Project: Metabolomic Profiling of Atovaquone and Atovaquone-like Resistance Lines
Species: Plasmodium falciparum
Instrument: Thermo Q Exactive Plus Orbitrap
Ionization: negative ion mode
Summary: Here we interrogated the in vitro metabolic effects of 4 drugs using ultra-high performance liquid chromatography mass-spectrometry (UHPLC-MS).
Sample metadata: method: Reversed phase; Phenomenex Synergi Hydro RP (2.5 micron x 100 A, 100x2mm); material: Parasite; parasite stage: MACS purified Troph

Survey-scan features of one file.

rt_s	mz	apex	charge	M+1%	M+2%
627	192.959	2.7e5	-	-	-
627	204.943	1.6e5	-	-	-
627	366.994	1.1e5	-	-	-
630	267.096	1.1e5	-	-	-
631	161.936	1.7e5	1	11	-
631	232.976	1.2e5	-	-	-
632	133.051	1.0e5	-	-	-
636	485.135	1.8e5	1	20	-
636	372.171	3.1e5	-	-	-
636	390.144	9.9e4	1	17	43
640	352.065	1.6e5	1	9	10
641	282.169	1.1e5	1	12	-
642	423.153	3.2e5	1	18	-
644	119.023	3.2e5	1	6	-
644	117.032	1.2e5	-	-	-
646	134.895	1.2e5	-	-	-
646	214.988	4.9e5	-	-	-
646	221.004	4.4e5	1	8	-
646	216.945	2.7e5	-	-	-
646	185.007	2.6e5	-	-	-
646	243.049	2.3e5	1	10	-
646	174.978	2.2e5	-	-	-
646	296.991	1.7e5	1	10	-
646	275.009	1.7e5	-	-	-
646	139.001	1.4e5	-	-	-
646	232.960	1.3e5	-	-	-
646	279.010	1.3e5	-	-	-
646	236.978	1.1e5	-	-	-
647	332.147	3.4e5	1	14	-
647	206.989	9.2e4	-	-	-
650	117.056	4.9e5	-	-	-
651	204.124	1.7e5	-	-	-
651	431.251	1.0e5	1	22	-
652	352.065	3.6e5	1	11	9
652	350.103	1.0e5	-	-	-
652	646.108	1.3e5	1	23	-
653	394.124	1.5e5	1	19	-
655	204.124	2.0e5	-	-	-
657	348.088	3.0e5	1	11	-
657	161.936	1.1e5	-	-	-
658	282.169	1.6e5	-	-	-
658	330.167	1.6e5	1	12	-
658	275.203	1.4e5	-	-	-
658	204.943	1.3e5	-	-	-
658	159.939	2.7e5	-	-	-
660	195.033	3.8e5	1	7	-
661	272.140	9.9e4	-	-	-
662	376.119	1.7e5	1	15	-
663	213.038	1.3e5	-	-	-
664	321.050	9.2e4	-	-	-
665	428.059	2.4e5	1	15	-
666	204.028	1.4e5	-	-	-
666	211.059	2.6e5	1	9	-
666	219.087	1.5e5	-	-	-
666	306.229	1.5e5	1	17	-
668	279.099	1.4e5	1	16	-
668	277.087	1.4e5	1	13	-
670	276.199	5.5e5	-	-	-
670	310.169	3.0e5	1	13	-
670	116.921	1.7e5	-	-	-
670	378.188	1.4e5	-	-	-
670	451.352	1.0e5	1	24	-
671	274.203	2.7e5	-	-	-
671	127.040	2.7e5	-	-	-
671	429.370	1.9e5	-	-	-
671	219.087	1.7e5	-	-	-
673	241.070	4.4e5	1	11	-
673	211.038	1.2e5	-	-	-
673	218.103	3.3e5	1	10	-
675	219.087	1.7e5	-	-	-
675	143.035	1.2e5	-	-	-
675	324.216	1.1e5	1	20	-
677	116.035	1.7e5	-	-	-
678	141.056	2.2e5	-	-	-
678	368.154	1.6e5	-	-	-
681	116.973	1.3e5	-	-	-
682	231.019	1.1e5	-	-	-
686	361.046	1.1e5	-	-	-
687	219.087	1.9e5	-	-	-
687	327.038	3.5e5	-	-	-
688	345.276	1.5e5	-	-	-
688	261.134	1.4e5	-	-	-
688	321.232	1.1e5	-	-	-
688	333.055	1.1e5	-	-	-
689	155.033	2.7e5	1	6	-
689	211.056	9.3e4	-	-	-
690	209.059	2.6e5	-	-	-
690	219.087	1.8e5	-	-	-
690	234.107	9.5e4	-	-	-
692	275.089	4.0e5	1	12	-
694	510.218	2.1e5	1	21	-
694	262.130	1.6e5	-	-	-
694	265.032	1.4e5	-	-	-
694	244.192	1.0e5	-	-	-
696	283.055	1.6e5	-	-	-
696	189.077	1.4e5	-	-	-
697	368.108	1.2e5	-	-	-
700	279.083	2.1e5	1	11	-
700	213.075	1.5e5	-	-	-
700	219.087	1.5e5	-	-	-
701	151.061	3.5e5	-	-	-
701	177.077	1.5e5	-	-	-
702	251.051	5.5e5	-	-	-
702	273.066	4.3e5	-	-	-
702	173.082	4.2e5	1	9	-
702	141.056	4.2e5	-	-	-
702	263.007	4.0e5	-	-	-
702	352.159	3.8e5	1	14	-
702	232.119	2.5e5	-	-	-
702	359.158	2.5e5	1	14	-
702	216.161	2.4e5	1	12	-
702	246.135	2.1e5	-	-	-
702	355.069	1.7e5	-	-	-
702	265.003	1.6e5	-	-	-
702	291.039	1.5e5	-	-	-
702	222.090	1.0e5	-	-	-
702	243.171	9.6e4	-	-	-
703	229.047	1.1e5	-	-	-
703	269.039	1.5e5	-	-	-
703	211.059	1.0e5	-	-	-
705	389.168	2.9e5	1	17	-
705	304.079	1.6e5	-	-	-
706	138.020	2.9e5	-	-	-
708	151.061	3.3e5	-	-	-
708	363.035	2.6e5	1	12	-
708	175.059	1.2e5	-	-	-
708	147.066	9.7e4	-	-	-
710	273.004	4.9e5	1	8	-
710	158.010	3.7e5	-	-	-
710	176.033	2.4e5	-	-	-
710	285.071	1.9e5	1	11	-
710	114.020	1.5e5	-	-	-
710	275.961	1.1e5	-	-	-
710	355.008	1.0e5	-	-	-
710	147.030	4.7e5	1	5	-
710	279.021	3.0e5	1	8	-
710	161.046	3.0e5	-	-	-
710	197.018	2.7e5	-	-	-
710	318.094	2.3e5	1	10	-
710	232.995	1.7e5	-	-	-
710	162.931	1.4e5	-	-	-
710	395.043	1.3e5	-	-	-
710	297.071	1.2e5	-	-	-
710	157.025	1.1e5	-	-	-
710	154.012	1.0e5	-	-	-
710	153.016	9.5e4	-	-	-
711	260.150	1.4e5	-	-	-
712	360.142	2.9e5	1	17	-
712	131.071	2.8e5	-	-	-
712	230.176	2.6e5	-	-	-
712	186.114	1.8e5	-	-	-
712	224.127	1.3e5	-	-	-
712	204.121	1.2e5	-	-	-
712	243.023	1.1e5	-	-	-
712	294.995	1.0e5	-	-	-
712	151.061	3.4e5	-	-	-
714	228.197	1.1e5	-	-	-
714	286.239	1.1e5	-	-	-
715	174.077	9.1e4	-	-	-
715	187.061	1.5e5	-	-	-
715	598.212	9.4e4	1	31	-
716	356.104	2.6e5	1	14	-
716	354.129	1.6e5	1	18	-
718	151.061	3.3e5	-	-	-
718	152.072	2.9e5	1	9	-
719	183.027	3.3e5	-	-	-
719	243.062	1.4e5	-	-	-
720	283.055	1.6e5	-	-	-
720	229.192	1.4e5	1	16	-
721	373.308	4.8e5	1	21	-
721	352.159	4.2e5	1	13	-
721	114.093	3.9e5	1	8	-
721	289.214	2.2e5	1	12	-
721	358.126	1.8e5	1	17	-
721	185.082	1.5e5	-	-	-
721	262.166	1.0e5	-	-	-
722	233.047	2.2e5	-	-	-
724	133.028	1.4e5	-	-	-
724	157.051	1.3e5	-	-	-
724	472.169	1.0e5	-	-	-
724	132.998	9.8e4	-	-	-
724	133.031	2.1e5	-	-	-
725	269.039	3.9e5	-	-	-
725	229.047	3.8e5	1	9	-
725	243.049	3.3e5	-	-	-
725	245.114	3.2e5	1	13	-
725	261.055	1.2e5	-	-	-
726	116.007	7.0e5	-	-	-
726	133.029	3.8e5	-	-	-
726	290.021	1.7e5	1	23	-
726	133.042	1.3e5	-	-	-
726	117.008	1.3e5	-	-	-
726	133.033	1.2e5	-	-	-
726	132.796	1.0e5	-	-	-
726	267.036	4.5e5	1	11	-
726	319.947	1.4e5	-	-	-
726	132.986	1.2e5	-	-	-
726	304.983	1.2e5	-	-	-
726	403.061	1.1e5	-	-	-
728	160.010	1.2e5	-	-	-
728	230.982	5.3e5	1	9	-
728	181.013	5.2e5	1	6	-
728	245.947	5.1e5	1	7	-
728	161.006	4.8e5	1	5	-
728	236.999	4.5e5	1	7	-
728	232.940	4.4e5	1	6	-
728	159.011	4.4e5	-	-	-
728	190.973	1.8e5	-	-	-
728	154.996	1.7e5	-	-	-
728	444.210	1.6e5	1	21	-
728	201.002	1.4e5	-	-	-
728	311.000	1.4e5	1	12	-
728	158.014	1.3e5	-	-	-
728	180.016	1.3e5	-	-	-
728	201.957	1.2e5	-	-	-
729	259.044	1.7e5	1	9	-
730	132.987	1.2e5	-	-	-
731	133.030	2.4e5	-	-	-
731	312.986	1.1e5	-	-	-
731	183.066	1.1e5	-	-	-
731	360.072	9.9e4	-	-	-
732	129.020	1.4e5	-	-	-
732	123.033	1.3e5	-	-	-
733	182.046	7.1e5	1	9	-
733	114.093	3.1e5	-	-	-
733	204.124	2.9e5	-	-	-
733	264.049	2.7e5	1	12	-
733	167.033	1.6e5	-	-	-
733	203.018	9.1e4	-	-	-
735	417.200	2.7e5	1	22	-
735	610.271	1.7e5	1	25	-
736	161.082	1.6e5	-	-	-
736	288.084	9.7e4	-	-	-
736	183.027	1.1e5	-	-	-
737	143.071	6.1e5	1	7	-
737	373.307	4.1e5	1	21	-
737	141.056	3.5e5	-	-	-
737	151.061	3.4e5	1	6	-
737	131.944	1.4e5	-	-	-
737	116.973	1.0e5	-	-	-
737	246.038	9.5e4	-	-	-
738	185.043	6.4e5	-	-	-
738	160.936	2.9e5	-	-	-
738	282.208	1.3e5	-	-	-
738	653.331	1.3e5	1	37	-
738	310.169	1.3e5	-	-	-
739	474.185	2.8e5	1	20	-
739	152.072	1.9e5	-	-	-
739	303.229	1.5e5	-	-	-
739	243.208	9.3e4	-	-	-
740	296.184	5.6e5	1	16	-
740	209.005	1.2e5	-	-	-
741	282.169	1.4e5	-	-	-
741	302.100	5.6e5	1	13	-
741	171.028	2.1e5	-	-	-
741	286.141	1.8e5	1	10	-
742	171.066	3.7e5	1	9	-
742	372.171	1.2e5	-	-	-
742	210.150	2.3e5	-	-	-
743	352.159	1.2e5	-	-	-
744	305.023	1.7e5	-	-	-
744	213.075	1.3e5	-	-	-
744	251.051	3.8e5	1	10	-
744	151.040	1.3e5	-	-	-
744	279.083	1.1e5	-	-	-
744	219.087	1.1e5	-	-	-
745	440.252	2.9e5	1	20	-
745	272.223	2.0e5	1	15	-
745	125.061	1.2e5	-	-	-
746	216.161	1.4e5	-	-	-
747	245.114	6.2e5	1	11	-
747	202.988	3.6e5	1	7	-
747	327.038	2.4e5	-	-	-
747	191.073	2.4e5	-	-	-
747	155.033	2.2e5	-	-	-
747	227.104	2.1e5	1	11	-
747	273.066	1.8e5	-	-	-
747	173.101	1.2e5	-	-	-
747	147.047	1.2e5	-	-	-
747	231.019	1.0e5	-	-	-
747	173.129	1.0e5	-	-	-
747	267.096	9.5e4	-	-	-
747	299.006	5.3e5	-	-	-
747	217.108	1.7e5	-	-	-
747	345.276	1.6e5	1	22	-
747	174.113	1.4e5	-	-	-
747	235.119	1.3e5	-	-	-
748	236.023	1.4e5	-	-	-
749	276.199	3.1e5	-	-	-
749	259.203	2.0e5	-	-	-
749	174.041	1.8e5	-	-	-
749	362.121	9.7e4	-	-	-
751	127.040	1.3e5	-	-	-
751	359.041	1.2e5	-	-	-
752	343.076	4.6e5	1	13	-
752	234.135	1.7e5	-	-	-
752	259.005	1.4e5	-	-	-
752	283.055	1.3e5	-	-	-
752	262.070	1.0e5	-	-	-
752	365.058	1.0e5	-	-	-
753	147.066	4.4e5	1	7	-
753	161.046	2.1e5	-	-	-
753	119.035	9.3e4	-	-	-
754	259.130	2.8e5	1	15	-
755	173.045	3.7e5	1	9	-
756	159.066	6.4e5	1	9	-
756	161.045	1.3e5	-	-	-
756	175.098	1.1e5	-	-	-
757	244.192	3.7e5	1	14	-
757	157.051	2.3e5	-	-	-
757	186.114	1.9e5	-	-	-
757	257.078	1.5e5	-	-	-
757	191.092	1.5e5	-	-	-
757	290.161	9.1e4	-	-	-
757	135.045	1.4e5	-	-	-
758	150.056	3.6e5	-	-	-
758	243.062	3.3e5	1	8	-
758	357.276	1.7e5	1	19	-
758	199.059	1.1e5	-	-	-
759	201.026	3.2e5	-	-	-
760	202.109	2.1e5	-	-	-
760	262.130	1.3e5	-	-	-
760	186.077	1.0e5	-	-	-
760	131.035	1.9e5	-	-	-
761	161.046	2.3e5	-	-	-
763	211.023	2.7e5	-	-	-
763	248.999	2.2e5	-	-	-
763	227.017	3.0e5	-	-	-
763	242.982	2.7e5	1	9	-
763	313.018	2.4e5	1	12	-
764	151.061	3.3e5	-	-	-
764	112.040	1.8e5	-	-	-
764	185.082	1.6e5	-	-	-
764	238.085	1.3e5	-	-	-
764	280.132	1.1e5	-	-	-
764	292.096	9.7e4	-	-	-
765	376.136	5.3e5	1	15	-
765	227.090	2.8e5	1	10	-
765	349.027	1.3e5	-	-	-
766	175.061	1.9e5	-	-	-
766	188.093	1.0e5	-	-	-
767	160.935	2.9e5	-	-	-
767	244.939	1.3e5	-	-	-
767	293.114	1.2e5	-	-	-
768	316.115	3.9e5	1	15	-
768	332.110	1.3e5	-	-	-
768	246.062	3.1e5	-	-	-
768	844.360	2.9e5	1	44	-
768	175.025	1.9e5	-	-	-
769	200.056	2.6e5	-	-	-
769	709.122	9.8e4	-	-	-
769	649.091	1.9e5	-	-	-
769	316.060	1.7e5	-	-	-
769	928.212	1.5e5	-	-	-
770	630.118	1.3e5	2	62	-
770	324.042	1.2e5	-	-	-
771	417.199	4.6e5	1	19	-
771	928.713	1.2e5	2	69	-
772	391.136	1.2e5	1	23	-
774	230.067	1.2e5	-	-	-
775	358.055	1.7e5	1	25	-
775	158.082	3.2e5	1	10	-
775	468.246	1.6e5	1	24	-
776	150.056	1.9e5	-	-	-
776	204.124	1.3e5	-	-	-
776	281.112	1.8e5	1	13	-
776	189.040	1.8e5	-	-	-
776	228.051	1.5e5	-	-	-
777	290.197	1.7e5	1	14	-
777	655.109	9.5e4	-	-	-
778	147.030	2.1e5	-	-	-
779	265.083	7.2e5	1	12	-
779	160.935	4.5e5	-	-	-
779	171.066	4.1e5	1	10	-
779	185.043	2.4e5	-	-	-
779	276.199	2.4e5	-	-	-
779	286.239	2.4e5	1	16	-
779	204.942	1.3e5	-	-	-
779	163.025	1.1e5	-	-	-
779	265.003	9.1e4	-	-	-
780	296.184	3.6e5	1	15	-
780	408.109	2.6e5	1	14	-
780	360.049	1.7e5	-	-	-
780	203.093	9.6e4	-	-	-
781	185.082	3.6e5	1	10	-
781	316.152	2.0e5	1	18	-
781	154.087	4.3e5	1	11	-
781	125.061	1.2e5	-	-	-
782	364.082	4.9e5	1	12	-
782	473.135	2.5e5	1	18	-
782	373.173	2.4e5	1	17	-
782	130.051	2.1e5	-	-	-
782	376.044	1.9e5	-	-	-
782	159.939	1.3e5	-	-	-
782	194.095	2.4e5	1	10	-
783	168.067	2.3e5	1	11	-
784	470.226	1.0e5	-	-	-
786	251.051	2.8e5	-	-	-
786	155.033	1.5e5	-	-	-
786	387.323	1.3e5	1	21	-
